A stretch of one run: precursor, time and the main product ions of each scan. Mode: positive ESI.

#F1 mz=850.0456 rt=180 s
strong (>30%): 807.9991
medium (5-30%): 178.9859 245.9361 246.9382 265.8789 675.9809 676.9882 803.2377 808.9919 850.0415

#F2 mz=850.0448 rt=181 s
strong (>30%): 807.9995
medium (5-30%): 180.9754 212.9150 245.9347 246.9190 247.9344 256.9629 543.9692 675.9817 808.9962

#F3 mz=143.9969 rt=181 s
strong (>30%): 79.0179 84.9581 88.0225 97.0296 111.0388 121.9671 122.0192
medium (5-30%): 102.9727 109.0338 143.9973

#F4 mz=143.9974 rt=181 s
strong (>30%): 88.0226 97.0286 122.0193
medium (5-30%): 79.0223 84.9613 100.0323 101.0746 109.0353 111.0371 120.0455

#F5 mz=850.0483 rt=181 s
strong (>30%): 807.9972
medium (5-30%): 243.9380 245.9441 246.9238 299.9286 390.9269 451.9557 675.9799 809.0043 850.0477

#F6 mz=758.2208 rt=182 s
strong (>30%): 149.0439 167.0555 225.0430 299.0647 359.0312 429.0946 503.1069
medium (5-30%): 239.0970 283.0305 285.0087

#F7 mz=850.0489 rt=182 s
strong (>30%): 808.0001
medium (5-30%): 236.9633 247.9307 274.9201 307.0904 523.9494 655.9735 675.9805 807.9353 809.0226

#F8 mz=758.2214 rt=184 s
strong (>30%): 167.0544 225.0346 239.0935 299.0605 344.9734 415.0328 429.0865 503.1127
medium (5-30%): 91.0584 283.0268

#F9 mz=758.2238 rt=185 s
strong (>30%): 149.0437 299.0636 344.9766 355.0725 360.0283 429.0907
medium (5-30%): 345.9994 359.0293 430.0919 503.1115

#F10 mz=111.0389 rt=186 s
strong (>30%): 87.0043 88.0229 96.0087 97.0281
medium (5-30%): 86.0209 105.0053 106.0172

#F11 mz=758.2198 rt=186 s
strong (>30%): 149.0430 167.0568 225.0373 239.0956 240.0965 299.0612 344.9802 429.0874 503.1089 758.2194

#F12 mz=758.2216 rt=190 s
strong (>30%): 225.0447 239.0951 299.0609 300.0618 429.0915 503.1033
medium (5-30%): 91.0580 149.0465 355.0649 359.0304

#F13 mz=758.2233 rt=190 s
strong (>30%): 225.0450 299.0601 300.0635 355.0661 359.0307 429.0881 430.0919 503.1023 504.1075 758.2255

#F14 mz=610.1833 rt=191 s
strong (>30%): 167.0557 225.0430 239.0976 268.9779 285.0094 299.0615 355.0684 356.0720 357.0641
medium (5-30%): 490.0576

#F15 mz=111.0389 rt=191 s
strong (>30%): 87.0032 88.0237 96.0095 97.0300
medium (5-30%): 79.0178 99.0150 105.0131 106.0174

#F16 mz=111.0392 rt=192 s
strong (>30%): 87.0039 88.0231 96.0091 97.0292
medium (5-30%): 88.0697 98.0310 99.0145 100.0127 105.0221 111.0424

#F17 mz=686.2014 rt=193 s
strong (>30%): 167.0529 225.0441 239.0924 299.0598 355.0711 356.0681 359.0283 429.0917 430.0903 431.0828

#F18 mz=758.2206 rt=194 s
strong (>30%): 167.0572 239.0961 299.0611 360.0322 429.0882 503.1024
medium (5-30%): 355.0728 371.0988 504.1119 758.2288

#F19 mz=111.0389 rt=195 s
strong (>30%): 79.0185 87.0030 88.0220 96.0098
medium (5-30%): 97.0306 105.0148 109.0427

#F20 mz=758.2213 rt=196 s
strong (>30%): 239.0936 299.0623 503.1073
medium (5-30%): 167.0522 225.0442 300.0638 355.0687 361.0250 429.0916 504.1118

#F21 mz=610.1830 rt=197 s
strong (>30%): 299.0587 355.0712
medium (5-30%): 91.0552 167.0608 239.0921 266.9947 285.0053 356.0712 419.9927 610.1865

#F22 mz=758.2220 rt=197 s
strong (>30%): 167.0534 225.0441 239.0936 299.0622 300.0656 359.0290
medium (5-30%): 355.0648 503.0905 504.1055 758.2164

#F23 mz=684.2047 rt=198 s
strong (>30%): 167.0556 225.0395 239.0950 299.0596 355.0694 359.0281 429.0932 430.0918 431.0832
medium (5-30%): 285.0092

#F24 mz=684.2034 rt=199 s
strong (>30%): 225.0442 239.0939 285.0121 359.0278 429.0913 430.0894
medium (5-30%): 91.0613 167.0584 355.0729 360.0317

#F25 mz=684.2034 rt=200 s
strong (>30%): 149.0462 225.0412 239.1009 355.0741 359.0296 429.0884 431.0936
medium (5-30%): 167.0616 285.0106 299.0620

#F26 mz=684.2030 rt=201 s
strong (>30%): 167.0533 239.0916 299.0583 355.0702 359.0329 429.0875 430.0876 431.0862
medium (5-30%): 225.0528 241.0943

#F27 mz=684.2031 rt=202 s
strong (>30%): 225.0436 239.0944 355.0706 359.0284 429.0889 430.0922 684.2041
medium (5-30%): 149.0456 226.0393 360.0333

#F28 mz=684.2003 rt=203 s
strong (>30%): 225.0425 239.0927 299.0605 355.0699 359.0279 429.0812 430.0898
medium (5-30%): 167.0535 356.0824 431.0855

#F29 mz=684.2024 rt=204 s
strong (>30%): 167.0522 225.0428 239.0946 299.0598 355.0731 429.0895 430.0893
medium (5-30%): 359.0256 431.0844 684.2095

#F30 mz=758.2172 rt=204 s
strong (>30%): 167.0547 225.0460 226.0473 239.0937 266.9994 299.0631 344.9738 359.0286 503.1048
medium (5-30%): 758.2253

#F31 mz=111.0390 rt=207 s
strong (>30%): 88.0233 96.0091 97.0278
medium (5-30%): 77.9969 79.0186 87.0043 91.0265 99.0114 105.0136 106.0136

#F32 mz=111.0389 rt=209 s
strong (>30%): 87.0033 96.0091 97.0284
medium (5-30%): 79.0107 88.0220 89.0321 90.9454 105.0130

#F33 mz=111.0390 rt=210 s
strong (>30%): 87.0039 88.0220 96.0086 97.0283
medium (5-30%): 79.0170 88.1100 91.0716 98.0304 99.0152 108.0170

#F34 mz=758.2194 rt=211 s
strong (>30%): 167.0557 239.0931 299.0643 300.0637 344.9781 359.0255 503.1136 505.1035
medium (5-30%): 91.0565 429.0851

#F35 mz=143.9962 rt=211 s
strong (>30%): 88.0233 97.0286 111.0392
medium (5-30%): 79.0172 84.9581 100.0331 102.0329 109.0400
weak (<5%): 120.0418 121.9655

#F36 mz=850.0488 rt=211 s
strong (>30%): 808.0067
medium (5-30%): 80.9485 193.9261 234.9670 245.9323 320.9211 655.9586 675.9823 809.0006 850.0415

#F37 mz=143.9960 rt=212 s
strong (>30%): 79.0179 88.0226 97.0279
medium (5-30%): 84.9565 100.0292 111.0412 121.9665
weak (<5%): 84.0781 89.0247 128.0680

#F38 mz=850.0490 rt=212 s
strong (>30%): 808.0032
medium (5-30%): 175.9830 223.0759 245.9386 262.9904 319.9315 480.0110 675.9880 693.9987 808.9901

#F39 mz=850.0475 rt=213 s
strong (>30%): 808.0019
medium (5-30%): 245.9332 248.9212 297.9352 655.9814 807.9180 808.1077 809.0042 809.9999 850.0399

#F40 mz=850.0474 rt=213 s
strong (>30%): 807.9999
medium (5-30%): 153.0050 245.9344 246.9141 328.9620 359.9467 563.9618 675.9760 808.9991 850.0505

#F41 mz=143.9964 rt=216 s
strong (>30%): 88.0237 97.0285
medium (5-30%): 79.0171 100.0323 102.0344 111.0382 120.0443 120.9801 121.9619 122.0183

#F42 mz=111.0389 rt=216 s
strong (>30%): 87.0041 88.0248 96.0097
medium (5-30%): 79.0216 88.0037 97.0272 97.1235 98.0274 99.0129 108.0198

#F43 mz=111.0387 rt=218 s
strong (>30%): 87.0046 88.0221 96.0090
medium (5-30%): 81.0629 87.1063 87.9731 97.0280 99.0118 105.0177 109.0449

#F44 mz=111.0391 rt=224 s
strong (>30%): 87.0038 88.0225 96.0080 97.0278
medium (5-30%): 77.9987 99.0127 100.0377 105.0157 108.0104 111.0398

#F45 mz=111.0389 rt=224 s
strong (>30%): 87.0033 88.0249 96.0094 97.0281 105.0132
medium (5-30%): 87.0507 96.1220 97.0611

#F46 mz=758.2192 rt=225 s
strong (>30%): 239.0946 299.0605 429.0842 503.1083
medium (5-30%): 300.0619 301.0612 344.9758 355.0676 359.0271 431.0786

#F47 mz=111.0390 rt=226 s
strong (>30%): 79.0160 87.0039 88.0224 96.0085 97.0266
medium (5-30%): 87.0331 87.0990 87.9046 96.0431 99.0138

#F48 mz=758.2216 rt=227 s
strong (>30%): 299.0627 300.0625 359.0256 503.1127 758.2219
medium (5-30%): 167.0516 225.0435 239.0823 431.0868 504.1078

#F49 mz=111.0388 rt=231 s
strong (>30%): 87.0038 96.0091 97.0267
medium (5-30%): 88.0233 97.0111 105.0141 106.0312

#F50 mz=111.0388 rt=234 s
strong (>30%): 87.0038 96.0099 97.0268
medium (5-30%): 79.0194 88.0241 94.0282 99.0104 109.0369
weak (<5%): 90.9449

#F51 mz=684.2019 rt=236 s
strong (>30%): 299.0589 429.0890
medium (5-30%): 225.0423 239.0948 240.0920 285.0094 300.0682 355.0726 359.0334 684.2046

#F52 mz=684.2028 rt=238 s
strong (>30%): 225.0443 227.0217 239.0928 359.0301 429.0884 430.0896 431.0859 684.2000
medium (5-30%): 285.0064 360.0238

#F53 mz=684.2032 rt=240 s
strong (>30%): 225.0436 239.0913 285.0084 359.0259 429.0883
medium (5-30%): 167.0581 223.0647 268.9808 299.0610 431.0958

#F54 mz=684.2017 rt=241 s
strong (>30%): 225.0382 239.0960 355.0594 429.0947 684.2025
medium (5-30%): 149.0446 299.0668 301.0560 360.0328 431.0858

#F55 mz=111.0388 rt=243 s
strong (>30%): 87.0050 88.0238 96.0087 97.0273 106.0330
medium (5-30%): 82.0224 85.0787 100.9869 105.0143 108.9576

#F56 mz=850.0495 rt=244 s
strong (>30%): 807.9991
medium (5-30%): 245.9372 319.9363 422.9071 451.9581 607.9727 675.9639 750.1771 809.0077 850.0448

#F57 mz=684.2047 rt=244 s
strong (>30%): 167.0569 225.0433 239.0924 285.0117 299.0659 355.0696 359.0217 429.0887 430.0919 684.2043

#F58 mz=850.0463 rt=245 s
strong (>30%): 675.9836 808.0002 809.0065
medium (5-30%): 196.9375 263.9465 287.1537 387.3338 430.8911 656.0098 847.9495

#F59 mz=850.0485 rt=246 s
strong (>30%): 807.9999
medium (5-30%): 182.9659 320.9286 339.9431 563.9769 655.9705 675.9803 809.0057 850.0575
weak (<5%): 564.9637

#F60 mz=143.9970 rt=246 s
strong (>30%): 79.0180 88.0233 97.0285 111.0380
medium (5-30%): 100.0306
weak (<5%): 79.0656 102.0346 120.9796 121.9796 122.0148

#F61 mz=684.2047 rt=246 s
strong (>30%): 149.0429 167.0589 225.0430 299.0608 355.0681 359.0339 429.0901 430.0856
medium (5-30%): 239.1003 684.1961

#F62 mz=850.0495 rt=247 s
strong (>30%): 808.0054
medium (5-30%): 154.9268 175.9852 180.9272 242.0108 245.9245 317.9322 420.7775 809.0005 850.0419

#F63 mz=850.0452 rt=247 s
strong (>30%): 807.9993
medium (5-30%): 233.9795 245.9397 246.9223 247.9329 248.9191 297.9376 319.9352 675.9799 809.0096

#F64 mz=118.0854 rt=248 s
strong (>30%): 118.0862
medium (5-30%): 105.0107

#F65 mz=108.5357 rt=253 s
strong (>30%): 87.0036 96.0084
medium (5-30%): 86.0047 90.9368 94.0113 95.0245 97.0255 98.0203 105.0159 106.0348

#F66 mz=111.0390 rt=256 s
strong (>30%): 87.0035 87.0899 88.0221 96.0087 97.0281 105.0119 106.0134
medium (5-30%): 98.0293 100.1075

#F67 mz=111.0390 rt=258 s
strong (>30%): 79.0199 87.0044 88.0230 96.0106 97.0275
medium (5-30%): 87.1144 94.0275 97.0599

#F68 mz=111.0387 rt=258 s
strong (>30%): 87.0040 88.0225 96.0087 97.0271
medium (5-30%): 79.0164 92.8981 98.0028 99.0167 106.0161 108.0165

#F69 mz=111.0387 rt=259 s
strong (>30%): 79.0178 87.0043 88.0248 96.0093 97.0273
medium (5-30%): 96.0877 99.0123 105.0225 106.0308 108.0172

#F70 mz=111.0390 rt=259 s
strong (>30%): 87.0043 88.0227 96.0095 97.0280
medium (5-30%): 88.0045 99.0142 111.0429
weak (<5%): 90.9451

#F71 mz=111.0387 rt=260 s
strong (>30%): 87.0037 88.0240 96.0092 97.0286 99.0129
medium (5-30%): 79.0179 90.9452 100.0196 105.0139 109.0117

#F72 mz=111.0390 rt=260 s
strong (>30%): 87.0038 88.0247 96.0075 97.0285
medium (5-30%): 79.0171 92.0523 99.0132 99.9481 100.0315 105.0144

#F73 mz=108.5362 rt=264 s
strong (>30%): 87.0047 96.0092
medium (5-30%): 88.9520 95.0014 97.0079 97.0256 99.9466 105.0130
weak (<5%): 96.0514

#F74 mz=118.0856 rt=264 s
strong (>30%): 118.0852
medium (5-30%): 76.9266

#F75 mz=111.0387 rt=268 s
strong (>30%): 87.0044 96.0090 97.0281
medium (5-30%): 79.0192 88.0229 97.0037 100.0305 105.0144 106.0330 108.0242

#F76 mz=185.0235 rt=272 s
strong (>30%): 84.9598 162.0092
medium (5-30%): 101.9510 116.9987 138.9937 139.0627 143.9899 144.9900 172.9751 180.0178

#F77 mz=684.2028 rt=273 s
strong (>30%): 239.0945 299.0629 355.0680 429.0905 430.0983
medium (5-30%): 167.0565 356.0728 359.0279 431.0903 684.2092

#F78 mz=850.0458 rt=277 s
strong (>30%): 808.0060
medium (5-30%): 155.9828 175.9999 235.9730 245.9335 299.9259 523.9496 675.9811 809.0038 850.0522

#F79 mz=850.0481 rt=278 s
strong (>30%): 808.0007
medium (5-30%): 245.9380 247.9333 256.9660 675.9849 693.9941 807.9449 809.0086 847.5251 850.0424

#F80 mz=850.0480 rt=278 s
strong (>30%): 807.9985
medium (5-30%): 90.0156 173.9290 245.9336 342.9391 469.9694 543.9634 604.7823 675.9807 809.0060

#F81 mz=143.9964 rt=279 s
strong (>30%): 88.0229 97.0278 111.0380
medium (5-30%): 79.0173 84.9599 100.0293 102.9699 109.0385 120.0442 121.9671

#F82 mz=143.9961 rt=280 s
strong (>30%): 88.0230 97.0273 111.0384
medium (5-30%): 79.0187 91.0258 100.0322 102.0365 109.0365 120.0406 121.9663

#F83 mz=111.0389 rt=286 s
strong (>30%): 88.0222 96.0101 97.0262 99.0117 105.0152
medium (5-30%): 79.0180 87.0044 106.0315 108.0176 109.0180

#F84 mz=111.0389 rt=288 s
strong (>30%): 87.0027 88.0243 96.0097 97.0285 105.0146
medium (5-30%): 86.0190 90.0086 97.0125 100.0271 102.9558

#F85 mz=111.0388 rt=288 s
strong (>30%): 87.0052 96.0102
medium (5-30%): 88.0270 97.0271 99.0127 100.9479 105.0157

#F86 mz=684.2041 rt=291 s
strong (>30%): 167.0549 225.0449 355.0625 359.0217 429.0906
medium (5-30%): 299.0582 300.0620 344.9880 430.0943 489.0504

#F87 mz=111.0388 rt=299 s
strong (>30%): 87.0046 96.0088 97.0272
medium (5-30%): 77.9985 88.0010 88.0223 99.0103 99.9495 105.0126 106.0144

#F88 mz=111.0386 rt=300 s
strong (>30%): 87.0039 96.0091 97.0280
medium (5-30%): 79.0178 87.9735 88.0216 97.0090 98.0145 105.0152 106.0319

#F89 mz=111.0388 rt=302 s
strong (>30%): 87.0036 96.0104 97.0277 105.0137
medium (5-30%): 79.0067 88.0208 98.0256 99.0056 108.9567 111.0376

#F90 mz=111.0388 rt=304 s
strong (>30%): 79.0198 87.0037 96.0082 97.0296 105.0136
medium (5-30%): 97.0113 98.0271 99.0110 108.0135

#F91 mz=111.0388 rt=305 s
strong (>30%): 87.0037 88.0224 96.0105 97.0284
medium (5-30%): 82.9940 97.1095 99.0122 106.0354 107.0234 109.0203

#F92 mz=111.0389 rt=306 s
strong (>30%): 87.0040 96.0093 97.0275 105.0122
medium (5-30%): 82.0632 88.0233 94.0114 99.0124 100.0334 109.0218

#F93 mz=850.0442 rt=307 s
strong (>30%): 808.0022
medium (5-30%): 215.9646 232.9271 245.9326 299.9227 318.2282 370.0058 391.9330 675.9758 809.0036

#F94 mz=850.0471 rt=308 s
strong (>30%): 808.0016
medium (5-30%): 207.9626 245.9395 246.9192 247.9354 675.9958 694.0018 809.0131 810.0098 850.0416

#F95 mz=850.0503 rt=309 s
strong (>30%): 807.9953
medium (5-30%): 80.9477 183.9608 245.9390 299.9301 431.9480 563.9691 675.9764 724.9241 850.0582

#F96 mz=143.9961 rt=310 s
strong (>30%): 79.0179 88.0231 97.0283 111.0388 121.9673
medium (5-30%): 84.9602 100.0338 102.0320 109.0367 122.0214

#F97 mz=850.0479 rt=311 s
strong (>30%): 808.0017
medium (5-30%): 156.0046 227.9693 310.8844 543.9545 655.9813 675.9724 808.9788 810.0187 810.1491

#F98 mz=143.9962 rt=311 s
strong (>30%): 79.0170 88.0228 97.0281
medium (5-30%): 99.0250 100.0315 102.0333 109.0371 111.0392 121.9656
weak (<5%): 79.0519

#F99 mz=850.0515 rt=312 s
strong (>30%): 807.9973
medium (5-30%): 175.9877 246.9169 247.9262 299.9295 451.9462 503.1211 563.9561 809.0046 850.0500

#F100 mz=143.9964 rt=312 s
strong (>30%): 88.0228 97.0286
medium (5-30%): 79.0167 84.9584 91.0275 102.0350 109.0299 111.0377 120.0438 121.9661

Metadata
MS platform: maXis
This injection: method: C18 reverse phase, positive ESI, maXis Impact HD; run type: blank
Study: HMP cultures full set
Tags: bacteria, cultures, gut
